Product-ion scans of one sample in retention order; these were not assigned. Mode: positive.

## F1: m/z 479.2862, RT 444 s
strong (>30%): 219.009 137.002
medium (5-30%): 349.147 293.084 275.073 237.020 220.012 200.998 193.065 191.013 133.089
weak (<5%): 173.003 147.023 89.062

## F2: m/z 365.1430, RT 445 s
strong (>30%): 365.142
medium (5-30%): 363.242 362.736 340.729 325.201 277.103 233.075 201.149 159.000 145.088 109.103 98.977 89.064 89.024

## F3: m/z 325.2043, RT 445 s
strong (>30%): 325.204
medium (5-30%): 269.141
weak (<5%): 270.150 207.057 197.011 189.048 186.227 167.068 161.065 123.119 121.102 113.029 95.086 93.077

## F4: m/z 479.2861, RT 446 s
strong (>30%): 219.009 137.002
medium (5-30%): 477.328 359.190 349.146 293.083 275.071 237.021 220.013 200.997 191.013 177.116 133.089 89.062

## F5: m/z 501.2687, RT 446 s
strong (>30%): 501.266 499.367 445.205
medium (5-30%): 446.209 445.237 443.340 433.201 427.191 415.189 399.193 389.139 371.130 345.153 215.048

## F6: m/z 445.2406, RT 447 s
strong (>30%): 445.240 443.342 389.177
medium (5-30%): 390.181 371.166 343.171 333.113 315.102 287.107 259.039 179.071
weak (<5%): 316.106 177.032 159.021

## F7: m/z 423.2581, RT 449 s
strong (>30%): 180.992 162.982 152.997
medium (5-30%): 199.004 134.986
weak (<5%): 255.066 237.056 182.997 181.996 163.985 154.000 106.991

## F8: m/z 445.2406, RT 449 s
strong (>30%): 445.240 443.342 389.177
medium (5-30%): 390.181 371.166 343.170 333.113 315.102 287.107 259.038 179.070
weak (<5%): 316.106 177.032 159.021

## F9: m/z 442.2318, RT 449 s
strong (>30%): 389.176 333.113 315.102 259.039 179.071
medium (5-30%): 371.165 345.187 343.170 287.106 277.049 231.043 180.992 177.032 159.021

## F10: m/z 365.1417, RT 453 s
strong (>30%): 365.142 158.998
medium (5-30%): 325.209 243.101 180.993 177.008 162.982 152.997 134.987 133.102 116.987 105.071 98.977
weak (<5%): 173.135

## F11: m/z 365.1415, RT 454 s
strong (>30%): 365.141
medium (5-30%): 243.105 180.993 177.007 173.135 162.979 158.998 152.997 134.986 98.978
weak (<5%): 199.002 123.120 121.101 116.988

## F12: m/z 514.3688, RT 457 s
strong (>30%): 511.844 511.339 505.342 447.298 447.220 389.258 371.245 331.213 313.203 175.134 117.093
medium (5-30%): 512.360 487.328 457.356

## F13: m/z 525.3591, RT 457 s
strong (>30%): 525.358
weak (<5%): 523.359 522.849 522.351 327.204 289.135 187.113 177.115 149.061 135.121 133.087 117.092 89.061 85.103

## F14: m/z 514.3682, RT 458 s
strong (>30%): 511.340 505.342 447.296 389.257 331.214 313.203 175.134 117.093
medium (5-30%): 511.844 448.307 429.210 390.260 273.170 233.177

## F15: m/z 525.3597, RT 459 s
strong (>30%): 525.358
weak (<5%): 523.342 523.298 522.353 327.201 281.176 203.116 191.183 189.169 177.118 133.088 123.117 117.092 89.061

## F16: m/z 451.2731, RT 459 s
strong (>30%): 451.272
medium (5-30%): 449.325 449.259 416.335 415.327 395.208 337.109 228.970 177.114 143.071 135.120 133.086 131.035 89.060

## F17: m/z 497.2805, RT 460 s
strong (>30%): 497.280
medium (5-30%): 441.215
weak (<5%): 442.216 423.204 395.209 367.216 367.141 309.172 295.154 294.141 293.142 147.118 133.088 89.062

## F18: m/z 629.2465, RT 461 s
strong (>30%): 629.245 261.113
medium (5-30%): 507.208 409.132
weak (<5%): 627.456 508.208 411.139 410.138 287.092 262.116 189.017 177.116 133.088 89.061

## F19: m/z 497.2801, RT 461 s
strong (>30%): 497.278
medium (5-30%): 441.218 395.211 133.087
weak (<5%): 495.335 442.221 423.204 385.148 367.214 367.140 283.181 169.051 151.041 89.061

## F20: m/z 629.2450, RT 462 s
strong (>30%): 629.245 261.113
medium (5-30%): 507.206 410.136 409.132
weak (<5%): 508.210 449.163 411.138 385.168 287.093 262.116 189.017 133.088 89.063

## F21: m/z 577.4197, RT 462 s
strong (>30%): 575.423 397.352
medium (5-30%): 398.355 365.140 337.109 261.115
weak (<5%): 574.400 483.374 416.368 415.361 399.357 338.112 262.117 227.132

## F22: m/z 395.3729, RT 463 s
strong (>30%): 395.372 159.119 147.119 145.104 133.102 131.086
medium (5-30%): 199.151 185.135 173.134 157.102 146.107 107.086 95.089 81.071

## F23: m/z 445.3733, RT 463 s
strong (>30%): 443.340
weak (<5%): 147.118

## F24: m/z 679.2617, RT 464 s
strong (>30%): 677.491 365.141 337.108
medium (5-30%): 366.145 338.112
weak (<5%): 676.417 631.399 367.147 339.114 243.104 184.077

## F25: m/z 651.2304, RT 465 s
strong (>30%): 337.109
medium (5-30%): 648.482 338.113
weak (<5%): 649.477 649.438 647.477 339.116

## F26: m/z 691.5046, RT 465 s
strong (>30%): 691.506
medium (5-30%): 184.076
weak (<5%): 689.487 689.445 688.467 688.421 632.421 631.424 367.195 338.116 337.107 227.130 119.087 89.062

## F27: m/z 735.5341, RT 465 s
strong (>30%): 735.533
weak (<5%): 733.507 733.464 733.407 732.517 732.467 616.439 615.436 574.471 547.366 497.280 365.151 337.106 177.117

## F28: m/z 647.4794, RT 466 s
strong (>30%): 647.478 337.109
medium (5-30%): 338.113
weak (<5%): 645.431 365.137

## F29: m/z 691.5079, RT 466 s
strong (>30%): 691.507
weak (<5%): 689.427 688.454 632.428 631.429 482.383 365.143 355.040 337.109 227.135 193.160 184.075 133.103 109.104

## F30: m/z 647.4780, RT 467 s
strong (>30%): 647.479 337.109
medium (5-30%): 338.114
weak (<5%): 645.408 365.146 149.061

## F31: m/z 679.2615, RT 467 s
strong (>30%): 365.141 337.109
medium (5-30%): 677.490 366.145 338.113
weak (<5%): 677.384 677.249 676.467 367.147 339.113 243.100 199.133 184.075

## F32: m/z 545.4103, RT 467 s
strong (>30%): 545.410
medium (5-30%): 337.109
weak (<5%): 543.396 543.348 501.375 447.291 389.259 338.111 267.125 233.085 227.131 179.109 175.135 117.094

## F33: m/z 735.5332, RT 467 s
strong (>30%): 735.534
weak (<5%): 733.495 733.419 732.510 714.407 677.475 549.376 428.232 365.137 337.107 184.076

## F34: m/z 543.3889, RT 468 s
strong (>30%): 541.382 505.340 487.342 447.306 337.109 331.211 233.176 175.136 117.093
medium (5-30%): 429.289 233.078 227.131 133.089 89.062

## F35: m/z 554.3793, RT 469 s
strong (>30%): 554.381
weak (<5%): 552.353 551.871 551.649 551.366 551.325 447.300 337.114 177.112 175.138 133.088 89.063 85.103 73.030

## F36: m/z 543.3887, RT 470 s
strong (>30%): 541.378 389.254 337.107 331.214 313.204 175.133 117.092
medium (5-30%): 509.333 505.337 447.302 371.244 267.128 233.178 89.061

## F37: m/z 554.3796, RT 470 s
strong (>30%): 554.379
weak (<5%): 552.374 551.885 551.369 537.445 447.306 327.206 133.088 117.092 89.062

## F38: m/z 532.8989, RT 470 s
strong (>30%): 531.395 175.134 117.092
medium (5-30%): 530.387 495.315 493.336 337.112 233.181 157.125 115.078 108.087 99.083 87.046 79.065

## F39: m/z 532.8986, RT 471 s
strong (>30%): 531.391 175.134 117.092 99.082 87.046
medium (5-30%): 530.381 529.374 215.129 209.118 157.125 115.077 108.089 101.100 79.067

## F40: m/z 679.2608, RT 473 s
strong (>30%): 365.141 337.108
medium (5-30%): 677.486 648.423 647.421 498.422 366.145 338.113
weak (<5%): 679.259 677.431 480.412 367.148 339.112 125.062

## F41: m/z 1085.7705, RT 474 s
strong (>30%): 1085.772
weak (<5%): 1083.723 411.369 350.273 175.133 117.090

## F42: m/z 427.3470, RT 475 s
strong (>30%): 427.344
weak (<5%): 412.374 411.366 393.354 381.318 211.152 197.082 159.119 157.107 151.077 133.102 125.098 119.087 95.084

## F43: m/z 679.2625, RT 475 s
strong (>30%): 365.141 337.109
medium (5-30%): 677.487 647.419 366.144 338.113
weak (<5%): 677.442 660.483 498.423 411.372 367.145 353.271 349.276 339.121

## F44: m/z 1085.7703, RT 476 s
strong (>30%): 1085.770
weak (<5%): 1083.729 1082.734 613.418 501.362 495.349 412.381 411.369

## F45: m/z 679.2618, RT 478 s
strong (>30%): 677.490 365.141 337.109
medium (5-30%): 366.144 338.112
weak (<5%): 679.260 677.240 676.489 676.410 647.423 367.147 339.118 133.090 89.061

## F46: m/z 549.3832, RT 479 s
strong (>30%): 549.384
medium (5-30%): 547.369 337.109
weak (<5%): 547.871 547.427 546.412 546.341 505.359 421.231 365.144 338.112 233.081 171.067 155.071

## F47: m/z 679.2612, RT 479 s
strong (>30%): 677.489 365.141 337.108
medium (5-30%): 366.144 338.114
weak (<5%): 679.261 676.456 449.307 367.141 365.076

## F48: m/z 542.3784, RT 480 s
strong (>30%): 115.076
medium (5-30%): 539.362 503.327 447.296 445.285 389.263 387.236 313.212 311.184 233.177 175.138 133.087 97.067 87.047

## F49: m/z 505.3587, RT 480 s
strong (>30%): 505.357
medium (5-30%): 503.340 101.060
weak (<5%): 503.385 502.382 449.298 397.353 379.341 337.168 337.106 127.036 102.065

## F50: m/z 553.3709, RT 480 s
strong (>30%): 553.370
medium (5-30%): 551.391 551.351 550.632 550.385
weak (<5%): 551.633 551.299 505.340 337.112 289.136 255.165 181.092 156.099 115.076

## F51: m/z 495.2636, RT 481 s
strong (>30%): 495.263
medium (5-30%): 493.336 492.351 441.216 440.205 439.199 383.138
weak (<5%): 429.340 385.152 384.138 327.075 133.085 123.083 101.062

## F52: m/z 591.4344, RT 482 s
strong (>30%): 589.437 411.368
medium (5-30%): 591.443 412.372
weak (<5%): 545.369 430.378 429.378 413.374 394.359 393.358 337.111 163.149 157.103 81.071

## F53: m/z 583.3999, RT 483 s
strong (>30%): 583.400
weak (<5%): 581.404 581.354 580.391 558.024 463.217 395.210 338.113 337.105 175.134 133.086 117.092

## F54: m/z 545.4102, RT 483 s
strong (>30%): 545.410
medium (5-30%): 337.108
weak (<5%): 543.387 543.352 542.348 503.324 501.359 493.236 338.107 329.190 233.081 139.115 115.078 97.065

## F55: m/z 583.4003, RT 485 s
strong (>30%): 583.401
weak (<5%): 581.395 581.343 580.891 580.394 558.019 523.349 365.143 337.104 117.094

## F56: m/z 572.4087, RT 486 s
strong (>30%): 569.411 563.384 505.342 447.300 389.256 337.108 331.214 313.204 233.178 175.134 117.092
medium (5-30%): 570.409 371.247 261.115

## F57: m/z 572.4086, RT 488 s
strong (>30%): 570.418 569.410 563.385 505.342 447.297 389.256 371.244 331.214 313.203 175.135 117.092
medium (5-30%): 365.141 337.109 255.160

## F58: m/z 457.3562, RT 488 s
strong (>30%): 457.351
medium (5-30%): 455.355 173.135 151.003
weak (<5%): 439.366 369.316 251.145 202.169 201.166 177.164 161.135 133.103 123.118 109.103

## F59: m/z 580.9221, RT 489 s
strong (>30%): 337.108 262.998
medium (5-30%): 579.376 523.348 505.340 389.252 371.243 267.156 244.988 235.003 180.991 175.135 157.107 117.090

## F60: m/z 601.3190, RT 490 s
strong (>30%): 601.318 315.101
medium (5-30%): 545.255 527.245 499.250 471.181 259.038 179.069
weak (<5%): 546.258 528.248 501.264 500.252 443.187 316.104

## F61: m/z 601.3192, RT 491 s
strong (>30%): 601.318 315.101
medium (5-30%): 545.256 528.247 527.245 501.264 499.249 471.181 443.186 316.104 259.037 179.070
weak (<5%): 546.258 500.253

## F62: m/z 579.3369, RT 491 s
strong (>30%): 262.998 235.003 180.991
medium (5-30%): 449.199 393.135 319.060 264.002 244.987 237.054 219.007 216.992 199.002 162.980
weak (<5%): 375.124

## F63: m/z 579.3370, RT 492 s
strong (>30%): 262.998 235.003 180.991
medium (5-30%): 449.198 319.061 264.002 244.987 237.055 219.007 216.991 199.002 162.981 152.996
weak (<5%): 375.125

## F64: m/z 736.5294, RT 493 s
strong (>30%): 557.467 556.464
medium (5-30%): 575.477 574.474 558.471 539.454 538.453 190.109 172.098 154.088
weak (<5%): 384.390 155.072 142.087 137.061

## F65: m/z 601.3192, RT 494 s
strong (>30%): 601.319 315.100
medium (5-30%): 545.255 528.249 527.245 499.250 471.182 316.104 259.037 179.070
weak (<5%): 546.258 501.263 500.252 443.186

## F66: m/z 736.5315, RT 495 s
strong (>30%): 557.466 556.465 538.454
medium (5-30%): 733.475 575.476 574.475 558.469 539.460 337.109 190.109 172.100 155.071 154.088 137.061

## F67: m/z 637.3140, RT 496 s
strong (>30%): 582.253 581.250 525.186 393.091 337.027
medium (5-30%): 637.313 583.258 526.191 469.124 394.096 338.032 147.119
weak (<5%): 527.193 239.049

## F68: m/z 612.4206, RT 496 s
strong (>30%): 612.421
weak (<5%): 609.852 609.422 609.371 590.877 429.377 412.362 411.366 394.363 393.360 383.372 337.109 175.133 117.091

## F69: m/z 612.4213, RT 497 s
strong (>30%): 612.421
weak (<5%): 610.421 609.421 411.365 393.355 313.202 175.134 117.092

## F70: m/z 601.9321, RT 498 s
strong (>30%): 545.255 527.244 499.249 315.100 259.037 179.069
medium (5-30%): 546.258 528.249 501.266 471.182 443.187 316.106 175.134 117.092

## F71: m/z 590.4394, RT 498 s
strong (>30%): 587.424 533.249 397.225 379.212 175.134 117.091 99.082
medium (5-30%): 411.366 323.149 171.030 157.123 143.036 115.076 87.046

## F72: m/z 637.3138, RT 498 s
strong (>30%): 637.313 582.256 581.251 525.188 393.089 337.106 337.028
medium (5-30%): 635.448 634.444 612.417 526.188 469.122 325.204 133.091

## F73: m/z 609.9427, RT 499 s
strong (>30%): 607.422 563.380 505.345 447.294 393.357 389.255 331.213 283.264 175.134 117.092
medium (5-30%): 561.370 411.371 233.178 157.104

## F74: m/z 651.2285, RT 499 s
strong (>30%): 337.108
medium (5-30%): 649.441 648.481 338.111
weak (<5%): 648.934 647.474 365.142 339.115 283.268

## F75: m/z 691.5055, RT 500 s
strong (>30%): 691.505
medium (5-30%): 337.110
weak (<5%): 689.436 689.368 688.514 688.425 581.259 377.301 375.290 365.147 359.218 349.209 338.121 333.195

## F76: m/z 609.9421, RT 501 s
strong (>30%): 607.435 606.903 564.380 505.343 447.293 389.253 371.243 337.108 331.210 255.160 233.178 209.058 175.132 117.093

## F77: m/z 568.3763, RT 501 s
strong (>30%): 568.376
medium (5-30%): 545.370 507.351 283.266
weak (<5%): 566.423 566.372 565.379 565.341 546.373 545.874 508.363 337.116 284.265 115.076

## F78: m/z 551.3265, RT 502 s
strong (>30%): 551.325
medium (5-30%): 495.260 477.249 451.273 449.255
weak (<5%): 549.377 549.310 496.262 478.252 452.277 450.257 393.204 377.200 133.089

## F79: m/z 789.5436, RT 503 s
strong (>30%): 789.543
weak (<5%): 787.526 787.447 786.545 786.457 552.326 551.322 507.346 475.321 365.147 338.111 337.107 310.283 123.044

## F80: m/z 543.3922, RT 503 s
strong (>30%): 543.393
medium (5-30%): 541.407 540.400 540.364 508.350 507.352 485.365 337.110 207.068 80.950
weak (<5%): 486.372 251.056 119.050 87.045

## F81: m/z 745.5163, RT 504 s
strong (>30%): 745.517
weak (<5%): 743.504 743.425 742.979 429.376 412.376 411.368 337.108 310.285

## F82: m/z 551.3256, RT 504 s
strong (>30%): 551.325
medium (5-30%): 495.262 477.251 451.268 449.258
weak (<5%): 549.419 549.391 519.309 478.255 421.185 355.072 299.064 285.005 223.067

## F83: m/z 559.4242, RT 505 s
strong (>30%): 559.425
weak (<5%): 557.380 519.319 357.074 337.113 313.276 300.073 261.111 133.088 117.094 87.045

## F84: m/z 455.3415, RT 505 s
strong (>30%): 455.340
medium (5-30%): 453.342 438.349 437.347 435.330 337.108 231.173 223.057 135.119
weak (<5%): 203.180 149.136 123.118 121.102 109.103

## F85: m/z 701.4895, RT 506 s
strong (>30%): 701.490
weak (<5%): 699.480 365.143 337.104 309.285

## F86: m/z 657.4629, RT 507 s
strong (>30%): 657.462
weak (<5%): 655.471 655.426 654.374 611.912 611.409 467.358 337.107 163.077 147.121

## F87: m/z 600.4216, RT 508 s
strong (>30%): 115.076
medium (5-30%): 598.396 597.898 597.394 561.367 447.299 445.280 389.257 387.243 369.236 365.142 329.199 311.185 97.065

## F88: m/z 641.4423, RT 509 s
strong (>30%): 641.442
weak (<5%): 639.424 337.110 325.202 233.177 117.092

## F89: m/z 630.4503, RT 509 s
strong (>30%): 621.422 447.298 389.252 331.213 233.175 175.134 117.092
medium (5-30%): 628.415 627.424 563.379 505.342 429.286 313.202 157.123

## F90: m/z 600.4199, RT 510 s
strong (>30%): 598.399 597.895 597.395 115.077
medium (5-30%): 598.903 575.401 574.384 503.330 445.285 387.239 365.136 261.107 173.118 117.090

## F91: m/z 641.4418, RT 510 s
strong (>30%): 641.442
weak (<5%): 639.432 337.108 175.133 117.093

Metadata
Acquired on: maXis
Study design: Test of swab sampling for the International Space Station project. Swabs were loaded at different dose levels and compared with transfer controls, plate blanks and pooled QC samples.
This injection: dose: medium; material: swab
Title: International Space Station Swab Testing - Maxis
